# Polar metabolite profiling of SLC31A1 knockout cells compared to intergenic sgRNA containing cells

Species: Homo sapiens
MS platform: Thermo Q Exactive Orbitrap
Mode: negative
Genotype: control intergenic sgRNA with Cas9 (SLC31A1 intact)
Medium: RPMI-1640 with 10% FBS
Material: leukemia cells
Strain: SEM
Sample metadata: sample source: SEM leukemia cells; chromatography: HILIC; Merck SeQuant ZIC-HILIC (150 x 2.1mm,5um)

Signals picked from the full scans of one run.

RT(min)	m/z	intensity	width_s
9.81	373.041	1.1e5	18
9.81	373.078	1.0e5	44
9.81	244.046	1.0e5	38
9.83	78.959	7.5e5	15
9.83	369.047	3.5e5	27
9.83	361.078	2.6e5	15
9.83	262.057	2.5e5	13
9.83	333.083	1.9e5	9
9.83	309.046	1.6e5	47
9.83	321.046	1.6e5	43
9.83	228.051	1.6e5	18
9.83	331.055	1.4e5	10
9.83	293.099	1.4e5	7
9.83	176.035	1.3e5	9
9.83	129.032	1.2e5	7
9.83	212.056	1.2e5	30
9.83	383.063	1.1e5	15
9.83	311.062	1.1e5	20
9.83	77.969	9.4e4	45
9.83	128.073	8.8e4	8
9.83	331.046	8.6e4	8
9.85	315.081	1.4e6	12
9.85	168.028	6.8e5	16
9.85	329.112	6.6e5	9
9.85	290.052	5.0e5	13
9.85	147.043	3.9e5	8
9.85	174.032	3.2e5	7
9.85	168.043	2.7e5	13
9.85	154.027	1.9e5	7
9.85	695.248	1.9e5	7
9.85	95.962	1.9e5	13
9.85	864.284	1.6e5	8
9.85	842.304	1.6e5	8
9.85	186.026	1.4e5	16
9.85	139.004	1.4e5	21
9.85	184.002	1.2e5	13
9.85	337.077	1.0e5	54
9.85	184.025	1.0e5	33
9.85	401.073	9.9e4	36
9.85	285.025	9.7e4	43
